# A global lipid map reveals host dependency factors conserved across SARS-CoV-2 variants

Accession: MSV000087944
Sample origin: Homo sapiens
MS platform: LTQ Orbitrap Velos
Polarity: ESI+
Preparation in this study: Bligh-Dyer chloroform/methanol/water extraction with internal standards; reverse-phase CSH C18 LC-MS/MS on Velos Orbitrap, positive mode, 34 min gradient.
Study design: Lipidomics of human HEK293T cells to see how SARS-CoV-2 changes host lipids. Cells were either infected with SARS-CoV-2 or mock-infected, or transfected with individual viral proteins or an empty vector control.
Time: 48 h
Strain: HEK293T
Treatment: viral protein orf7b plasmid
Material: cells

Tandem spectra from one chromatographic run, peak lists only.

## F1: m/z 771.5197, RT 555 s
VS (above 70% of base peak)	530.3209
S (30-70%)	529.1791; 771.5282
M (10-30%)	466.8596; 586.3504; 673.6399; 687.0992; 689.2628; 727.2969; 753.7723

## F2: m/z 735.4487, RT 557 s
VS (above 70% of base peak)	457.2730
S (30-70%)	661.5416
M (10-30%)	184.1163; 301.1256; 435.3893; 458.0038; 653.1814; 662.3850
W (below 10%)	639.5322; 677.4558

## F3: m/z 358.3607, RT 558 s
VS (above 70% of base peak)	339.3802
M (10-30%)	88.0855; 204.1771; 313.2150; 338.3162
W (below 10%)	102.0785; 282.2791; 284.3358; 298.3148

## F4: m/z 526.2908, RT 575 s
VS (above 70% of base peak)	465.2379; 526.2910
M (10-30%)	167.9806
W (below 10%)	483.2478

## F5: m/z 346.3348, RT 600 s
VS (above 70% of base peak)	272.3039
M (10-30%)	121.1304; 271.2654; 290.3553
W (below 10%)	97.0949; 99.0909; 122.0929; 135.0420; 149.0226; 253.2236

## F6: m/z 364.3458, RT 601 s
VS (above 70% of base peak)	272.3055; 290.3107
S (30-70%)	346.3494
M (10-30%)	254.3001; 271.3331; 345.3732
W (below 10%)	253.3044; 289.2745

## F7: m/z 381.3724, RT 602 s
VS (above 70% of base peak)	123.9432; 128.1238; 146.9834; 164.8165; 207.1093; 209.0809; 291.3377; 324.0232; 358.8847

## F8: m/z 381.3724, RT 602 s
VS (above 70% of base peak)	364.3140
S (30-70%)	363.3161
M (10-30%)	346.3323
W (below 10%)	321.1409

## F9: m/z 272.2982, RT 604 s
VS (above 70% of base peak)	254.2865
M (10-30%)	121.0574; 135.1688
W (below 10%)	172.2186

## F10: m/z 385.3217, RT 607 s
VS (above 70% of base peak)	324.3281; 385.3212

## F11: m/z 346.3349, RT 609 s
VS (above 70% of base peak)	272.3081
M (10-30%)	122.1437; 328.3413
W (below 10%)	81.1017; 94.1084; 98.0921; 110.1270; 121.1576; 123.1130; 149.1462

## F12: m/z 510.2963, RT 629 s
VS (above 70% of base peak)	449.2436; 510.2960
S (30-70%)	167.9809
M (10-30%)	104.1077
W (below 10%)	184.0746; 467.2541

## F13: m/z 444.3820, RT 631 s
VS (above 70% of base peak)	426.8303
S (30-70%)	177.0358; 338.4184; 363.0503
M (10-30%)	199.1008; 296.2390; 368.2420; 377.0405; 401.3188; 412.4057

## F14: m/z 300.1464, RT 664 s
VS (above 70% of base peak)	300.1464
W (below 10%)	268.2657; 269.2687

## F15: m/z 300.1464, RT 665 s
VS (above 70% of base peak)	282.3376; 283.3083
S (30-70%)	268.2269
M (10-30%)	88.1203; 117.1215; 177.1740; 184.1962; 228.1688; 257.2491; 269.2267

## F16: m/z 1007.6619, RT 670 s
VS (above 70% of base peak)	701.1803; 925.4515; 947.5152; 949.1849
S (30-70%)	488.1318; 699.3132; 851.7762; 922.7219; 989.4863; 990.6481

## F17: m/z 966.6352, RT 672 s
VS (above 70% of base peak)	881.4044; 949.0355
S (30-70%)	884.3466; 892.8730; 931.7943; 934.7247; 936.3307
M (10-30%)	873.6885; 908.4135; 949.8115

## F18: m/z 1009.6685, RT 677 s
VS (above 70% of base peak)	987.5304
S (30-70%)	548.2951; 613.3799; 672.5232; 703.5908; 726.4490; 873.5682; 875.6278; 927.2793; 950.3442

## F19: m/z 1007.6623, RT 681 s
VS (above 70% of base peak)	939.3466
S (30-70%)	251.2678; 723.6084; 890.6328; 925.3662; 926.2055; 931.8450; 947.1090; 949.1517; 950.1956

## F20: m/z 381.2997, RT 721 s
VS (above 70% of base peak)	380.3521
S (30-70%)	381.3007
M (10-30%)	381.3501
W (below 10%)	380.3893; 380.4243; 380.4391; 381.3915

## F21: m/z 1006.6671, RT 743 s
VS (above 70% of base peak)	765.3000
S (30-70%)	709.2009; 764.5110; 820.4786; 821.3618
M (10-30%)	599.2421; 653.3290; 731.4283; 747.2390; 803.3729

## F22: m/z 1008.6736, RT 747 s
VS (above 70% of base peak)	766.3658; 767.2919; 822.1573
S (30-70%)	709.2176; 710.3819; 711.3257; 765.4798; 823.3784
M (10-30%)	654.2399; 733.5098

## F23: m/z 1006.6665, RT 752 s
VS (above 70% of base peak)	765.4107
S (30-70%)	709.3005; 764.6428; 803.3647; 820.7776
M (10-30%)	691.4327; 747.0006; 763.3263; 819.7701; 821.5654

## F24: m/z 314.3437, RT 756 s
VS (above 70% of base peak)	296.3040
M (10-30%)	240.2015; 297.2980
W (below 10%)	123.1479; 139.0671; 149.0536; 254.2220; 255.1832; 273.1626

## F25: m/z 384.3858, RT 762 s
VS (above 70% of base peak)	366.3459
S (30-70%)	302.9074; 324.3688; 367.3205
M (10-30%)	102.0546; 139.1490; 227.1165; 302.1268; 323.2591; 365.3367

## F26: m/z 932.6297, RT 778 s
VS (above 70% of base peak)	900.3082; 914.6512
S (30-70%)	826.7225; 832.0891; 847.8102; 848.8269; 872.5103; 886.7514
M (10-30%)	247.2767; 509.5311

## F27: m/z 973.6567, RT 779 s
VS (above 70% of base peak)	555.5345
S (30-70%)	463.4109; 565.1426; 617.2693; 891.7395; 913.5183; 955.9537
M (10-30%)	311.1845; 914.7404; 917.6842

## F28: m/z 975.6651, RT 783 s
VS (above 70% of base peak)	891.1998; 893.5686
S (30-70%)	384.1149; 552.3942; 635.5115; 716.7153; 894.3615; 915.8661; 919.1337; 945.2050

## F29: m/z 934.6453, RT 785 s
VS (above 70% of base peak)	749.2319
M (10-30%)	527.4174; 637.2781; 675.3368; 693.2465; 731.4457; 747.9278; 787.5795; 805.5306; 899.5579

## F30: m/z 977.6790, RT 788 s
VS (above 70% of base peak)	601.4270; 685.3415; 895.4312; 920.2122
S (30-70%)	518.3371; 595.3296; 647.5132; 735.4573; 819.6395; 835.5151

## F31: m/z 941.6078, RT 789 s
VS (above 70% of base peak)	662.5033
S (30-70%)	661.5065; 663.4726
M (10-30%)	632.5676
W (below 10%)	631.4874; 633.5204; 640.5046

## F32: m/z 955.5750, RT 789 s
VS (above 70% of base peak)	677.3989; 899.5557
S (30-70%)	663.5186; 695.4219; 937.7524
M (10-30%)	737.5121; 870.5243; 925.5099; 927.6860
W (below 10%)	856.3652

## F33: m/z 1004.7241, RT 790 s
VS (above 70% of base peak)	693.4529; 749.4709
S (30-70%)	638.1917; 690.8519; 731.6241; 848.5870; 946.6209; 948.5951; 970.4901; 986.8849

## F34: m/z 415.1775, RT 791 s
VS (above 70% of base peak)	107.0524; 249.1029; 309.1559
S (30-70%)	159.0552; 201.0726; 219.0719; 231.0865
M (10-30%)	149.0575; 189.1096; 213.0094

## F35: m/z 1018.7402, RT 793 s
VS (above 70% of base peak)	955.5331
M (10-30%)	639.3213; 663.2418; 669.0967; 695.3959; 851.2872; 925.6817; 958.5595; 1001.4588; 1018.7357

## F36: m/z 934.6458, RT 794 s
VS (above 70% of base peak)	749.4340
S (30-70%)	693.3959; 731.5125; 748.7251; 899.6701
M (10-30%)	527.2252; 692.4205; 787.5862; 804.4531; 861.2982

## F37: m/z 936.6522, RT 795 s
VS (above 70% of base peak)	750.5247; 751.4343
S (30-70%)	694.0182; 733.5239; 901.6442
M (10-30%)	659.4609; 661.5759; 695.6039; 749.2032; 806.4506

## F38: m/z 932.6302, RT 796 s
VS (above 70% of base peak)	787.5161; 873.0248; 900.5915
S (30-70%)	604.2502; 631.6029; 847.6797; 864.8177; 874.3048; 897.4915; 914.6772

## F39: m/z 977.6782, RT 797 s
VS (above 70% of base peak)	639.3141
S (30-70%)	416.4376; 685.3198; 699.5629; 717.5894; 917.5110; 919.4436; 931.5289; 959.8580
M (10-30%)	815.5717

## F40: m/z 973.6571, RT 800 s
VS (above 70% of base peak)	857.4568; 871.4487; 917.5446
S (30-70%)	543.6208; 665.3771; 853.7019; 913.4863; 915.9945; 955.1861; 956.7119

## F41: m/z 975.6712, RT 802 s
VS (above 70% of base peak)	917.4611
S (30-70%)	662.5661; 859.7707; 893.3056; 915.5999; 957.8018
M (10-30%)	369.1416; 827.6910; 907.5252; 939.6328

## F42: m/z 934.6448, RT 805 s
VS (above 70% of base peak)	902.4811
S (30-70%)	678.5038; 693.3166; 731.5485; 748.7814; 749.4342; 852.6690; 860.8839; 874.5982
M (10-30%)	630.3131

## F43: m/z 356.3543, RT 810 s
VS (above 70% of base peak)	339.4215
M (10-30%)	106.1232; 135.1247; 242.1911; 256.1888; 294.3362; 311.9091; 313.6913
W (below 10%)	196.1951; 296.3513

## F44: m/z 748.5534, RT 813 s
VS (above 70% of base peak)	184.0143; 494.2667; 522.3368
S (30-70%)	476.2747; 504.3247
M (10-30%)	730.6920
W (below 10%)	628.5519; 729.9495

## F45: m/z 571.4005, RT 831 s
VS (above 70% of base peak)	203.0528; 553.6893; 554.4274
S (30-70%)	272.3383; 341.4075; 372.3236; 421.8927; 436.8973; 556.4998; 562.9728

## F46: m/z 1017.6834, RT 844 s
VS (above 70% of base peak)	932.4422
S (30-70%)	288.1816; 558.8645; 571.1981; 681.1301; 860.4196; 865.6985; 901.6458; 935.5838; 981.4991

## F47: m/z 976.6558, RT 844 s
VS (above 70% of base peak)	623.1655
S (30-70%)	679.4235
M (10-30%)	457.1522; 513.3090; 569.3143; 622.5457; 677.7470; 678.6738; 734.5637; 735.3994

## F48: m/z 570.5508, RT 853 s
VS (above 70% of base peak)	272.2842
S (30-70%)	225.1356
M (10-30%)	135.1420; 137.0808; 254.3105; 328.3057; 496.5390; 552.6094; 553.4459
W (below 10%)	123.1158

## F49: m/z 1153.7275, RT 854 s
VS (above 70% of base peak)	1093.5612; 1109.5884
S (30-70%)	1036.3599; 1046.5768; 1095.8380; 1110.5359; 1117.5332; 1122.2009; 1123.7074; 1136.4576

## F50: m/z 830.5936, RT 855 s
VS (above 70% of base peak)	571.5658; 623.5449; 645.6668; 743.4944
S (30-70%)	569.9462; 601.5098; 703.7501; 749.2768; 770.6921; 814.1902

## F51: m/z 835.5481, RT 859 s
VS (above 70% of base peak)	266.0054
M (10-30%)	120.9670; 168.0278; 570.5512
W (below 10%)	592.5342

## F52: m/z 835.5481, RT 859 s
VS (above 70% of base peak)	265.9778
S (30-70%)	570.5526
M (10-30%)	690.5161; 737.6542
W (below 10%)	592.5350

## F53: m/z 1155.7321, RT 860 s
VS (above 70% of base peak)	1155.7471
S (30-70%)	1095.6376
M (10-30%)	798.6364; 929.6193; 1004.3696; 1052.3606; 1073.7957; 1113.2690; 1128.8793; 1139.7159

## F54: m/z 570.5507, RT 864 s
VS (above 70% of base peak)	272.3016
S (30-70%)	225.1664
M (10-30%)	254.3037; 328.3439; 553.4977
W (below 10%)	121.1414; 135.0597; 137.1345; 163.0602; 496.6015

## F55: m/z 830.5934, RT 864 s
VS (above 70% of base peak)	570.7606; 571.6246; 813.6345
S (30-70%)	645.5499; 745.7262; 770.7004; 772.6333
M (10-30%)	743.6968; 771.7263; 812.7361

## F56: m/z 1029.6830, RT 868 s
VS (above 70% of base peak)	946.8199; 961.5350
S (30-70%)	307.2197; 655.6365; 741.3899; 751.7474; 900.7036; 947.9270; 969.7532; 1010.9854

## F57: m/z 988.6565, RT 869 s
VS (above 70% of base peak)	635.1776
S (30-70%)	691.0590
M (10-30%)	469.1761; 525.2720; 581.3246; 634.1481; 689.8781; 746.7278; 747.4918
W (below 10%)	745.4781

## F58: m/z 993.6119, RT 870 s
VS (above 70% of base peak)	715.4514
S (30-70%)	921.6843
M (10-30%)	693.5173; 716.5648; 899.6675; 935.4948
W (below 10%)	692.6498; 694.5735; 911.1086; 975.6957

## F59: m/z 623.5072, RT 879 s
VS (above 70% of base peak)	623.5012
S (30-70%)	91.0548; 93.0704; 95.0861; 105.0704; 109.1017; 117.0705; 119.0862; 131.0863
M (10-30%)	145.1023

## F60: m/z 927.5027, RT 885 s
VS (above 70% of base peak)	286.9070
M (10-30%)	663.5005
W (below 10%)	599.3084; 671.2764

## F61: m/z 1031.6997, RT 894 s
VS (above 70% of base peak)	971.3760
S (30-70%)	913.5808; 952.6658; 972.3650; 973.5441; 994.9133; 995.6811; 1014.2360
M (10-30%)	683.6110; 919.6399

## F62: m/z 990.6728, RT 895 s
VS (above 70% of base peak)	637.1500
S (30-70%)	471.2256; 693.0984
M (10-30%)	527.2809; 583.3380; 635.9146; 692.0463; 749.0640
W (below 10%)	563.2624; 675.4803

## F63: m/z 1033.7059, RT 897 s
VS (above 70% of base peak)	853.6216; 871.7632; 948.6380; 973.3091
S (30-70%)	616.0352; 751.0692; 970.6294; 975.8269; 995.3535; 1016.4649

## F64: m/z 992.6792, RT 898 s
VS (above 70% of base peak)	638.1594; 639.1899; 694.2391
S (30-70%)	472.2827; 637.0289; 693.3200; 695.1365; 751.2456
M (10-30%)	584.3839; 750.3590

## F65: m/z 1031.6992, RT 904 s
VS (above 70% of base peak)	879.6168
S (30-70%)	419.4523; 637.5798; 687.4719; 693.3650; 885.0065; 901.5184; 949.5831; 970.7725; 971.4988

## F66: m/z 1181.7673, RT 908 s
VS (above 70% of base peak)	903.4061
S (30-70%)	723.6211; 825.5072; 1099.7019; 1121.7808; 1123.7695; 1164.6343
M (10-30%)	573.5076; 615.2142; 1113.4363

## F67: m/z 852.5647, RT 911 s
VS (above 70% of base peak)	184.0743
S (30-70%)	286.9925
M (10-30%)	765.4553
W (below 10%)	446.3103; 454.4226; 477.4247; 594.6337; 603.1632; 736.4137; 849.9935

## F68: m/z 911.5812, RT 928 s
VS (above 70% of base peak)	651.4678
M (10-30%)	649.5723; 650.6930; 791.6636; 801.3344; 826.5579
W (below 10%)	282.9478; 627.6459; 648.5963; 853.5612

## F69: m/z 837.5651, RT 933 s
VS (above 70% of base peak)	652.6487
M (10-30%)	651.6919; 777.6826; 819.3837
W (below 10%)	578.5952; 650.7219; 752.8636; 763.4005; 778.7859; 807.5409

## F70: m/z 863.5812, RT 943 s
VS (above 70% of base peak)	805.5375; 846.8577
S (30-70%)	578.5539; 635.4204; 678.7714; 753.3004; 776.6573; 802.5251; 803.8091; 845.5267

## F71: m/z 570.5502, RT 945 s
VS (above 70% of base peak)	272.2794
S (30-70%)	225.1316
M (10-30%)	254.2599; 328.3188; 496.5425
W (below 10%)	123.1299; 135.0409; 137.0387; 149.1515; 151.0690

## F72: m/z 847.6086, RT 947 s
VS (above 70% of base peak)	506.3370; 507.3511; 509.4120; 829.5648
S (30-70%)	283.0534; 459.3560; 505.2753; 575.7271; 662.7805; 735.6906

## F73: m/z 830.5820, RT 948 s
VS (above 70% of base peak)	743.5435
M (10-30%)	570.6779; 571.6979; 645.6115; 744.5879; 771.4599; 812.6033
W (below 10%)	266.1879; 524.5450; 600.6699

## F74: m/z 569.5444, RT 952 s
VS (above 70% of base peak)	271.2742
S (30-70%)	225.1700
M (10-30%)	253.2545; 327.2873; 495.5608
W (below 10%)	123.1582; 135.1181; 149.0092; 187.1886; 207.1421

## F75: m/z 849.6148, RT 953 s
VS (above 70% of base peak)	570.6883; 791.5765
S (30-70%)	283.0820; 575.6296; 664.4966; 711.6426; 790.6266; 813.3278; 830.9208; 831.6829

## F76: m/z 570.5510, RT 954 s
VS (above 70% of base peak)	272.3024
S (30-70%)	225.2118; 273.3071
M (10-30%)	135.0722; 226.2021; 254.2126; 255.2864; 497.5705; 570.5527
W (below 10%)	328.2551

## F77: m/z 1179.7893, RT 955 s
VS (above 70% of base peak)	841.6191
S (30-70%)	565.6505; 662.5105; 740.7018; 879.3824; 1033.8748; 1043.6096; 1080.5450; 1093.7975; 1097.4735

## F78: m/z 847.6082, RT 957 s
VS (above 70% of base peak)	221.9418; 283.1010
S (30-70%)	284.0966; 284.9874; 459.3113; 509.4340; 746.5765; 829.4728
M (10-30%)	461.3575; 648.7548

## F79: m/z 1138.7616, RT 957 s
VS (above 70% of base peak)	563.2314; 619.2943; 675.3573; 731.4199
S (30-70%)	219.1758; 787.4834; 843.5453
M (10-30%)	415.1792; 471.2412
W (below 10%)	527.3052

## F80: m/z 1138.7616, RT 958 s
VS (above 70% of base peak)	729.1959; 731.4581; 785.1478; 840.9931
S (30-70%)	563.2783; 619.3439; 675.3931; 897.2739
M (10-30%)	728.0346; 784.0657

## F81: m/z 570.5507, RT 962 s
VS (above 70% of base peak)	272.2914
S (30-70%)	225.1728
M (10-30%)	254.2935; 328.3354; 496.5828
W (below 10%)	123.1270; 135.1160; 137.1357; 149.1104; 207.2554

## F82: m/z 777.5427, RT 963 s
VS (above 70% of base peak)	207.9992
M (10-30%)	120.9667; 570.5502; 592.5320
W (below 10%)	184.0743

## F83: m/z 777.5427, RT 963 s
VS (above 70% of base peak)	207.9350; 570.5862; 690.5212
S (30-70%)	592.5488; 679.5721
W (below 10%)	569.7213; 610.5270; 689.6491

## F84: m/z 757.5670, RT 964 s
VS (above 70% of base peak)	572.5577
M (10-30%)	164.0105; 184.0757; 208.0009; 570.5547; 571.5576; 616.5064
W (below 10%)	262.0534; 487.0245; 567.9185

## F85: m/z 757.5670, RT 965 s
VS (above 70% of base peak)	572.6185
M (10-30%)	570.6474; 571.6590
W (below 10%)	573.2687

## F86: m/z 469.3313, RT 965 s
VS (above 70% of base peak)	329.2004; 469.3376
M (10-30%)	451.4474; 452.4639
W (below 10%)	381.4629; 409.3262; 411.4439; 437.4366; 450.4753

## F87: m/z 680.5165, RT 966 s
VS (above 70% of base peak)	184.0744
M (10-30%)	185.0780; 186.0788

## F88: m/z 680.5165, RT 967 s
VS (above 70% of base peak)	183.9970
M (10-30%)	185.0038; 186.0441

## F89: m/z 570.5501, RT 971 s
VS (above 70% of base peak)	225.2286
M (10-30%)	121.1498; 135.0980; 149.1876; 496.6866
W (below 10%)	123.1577; 125.1411; 151.1967; 283.2373; 514.6550

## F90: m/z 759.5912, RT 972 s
VS (above 70% of base peak)	701.4979
M (10-30%)	699.8861; 700.7070
W (below 10%)	184.0119; 341.2348; 461.2007; 572.5701; 574.6054; 702.2079; 709.6873

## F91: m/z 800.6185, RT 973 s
VS (above 70% of base peak)	617.4578
S (30-70%)	146.9828; 713.4951
M (10-30%)	184.0744; 595.4775; 712.4932; 741.4544
W (below 10%)	460.2563; 461.2592; 513.2437

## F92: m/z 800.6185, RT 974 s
VS (above 70% of base peak)	741.4420
M (10-30%)	617.4725; 712.5023; 713.4847
W (below 10%)	459.2446; 460.2730; 461.2247; 570.5782; 740.5300

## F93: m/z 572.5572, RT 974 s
VS (above 70% of base peak)	272.2637; 273.2840
S (30-70%)	225.1350; 226.1570
M (10-30%)	135.0554; 254.2450; 255.2413; 274.2430; 329.2844; 572.5551

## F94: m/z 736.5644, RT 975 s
VS (above 70% of base peak)	718.5915
S (30-70%)	184.0644; 595.5109; 678.5952
M (10-30%)	719.5927
W (below 10%)	663.4458; 677.6647

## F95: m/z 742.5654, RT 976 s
VS (above 70% of base peak)	184.0992
S (30-70%)	570.5989; 618.5471
M (10-30%)	683.5081
W (below 10%)	432.2630; 617.5901; 724.7153

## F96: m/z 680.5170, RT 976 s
VS (above 70% of base peak)	184.0745
M (10-30%)	185.0780; 186.0789

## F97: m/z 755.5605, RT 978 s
VS (above 70% of base peak)	184.0746
S (30-70%)	570.5512
M (10-30%)	185.0788
W (below 10%)	95.0860; 225.2230; 272.2988

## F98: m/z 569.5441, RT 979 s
VS (above 70% of base peak)	271.2563
S (30-70%)	225.1591
M (10-30%)	253.2775; 327.3603
W (below 10%)	121.1109; 123.0706; 135.0562; 149.1350

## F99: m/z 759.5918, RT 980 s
VS (above 70% of base peak)	433.2891; 700.6279; 701.5909
S (30-70%)	570.7100; 574.7768; 700.0162; 716.5166
M (10-30%)	409.2317; 573.9651; 741.6852

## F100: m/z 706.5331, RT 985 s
VS (above 70% of base peak)	184.0744
M (10-30%)	185.0780; 186.0789
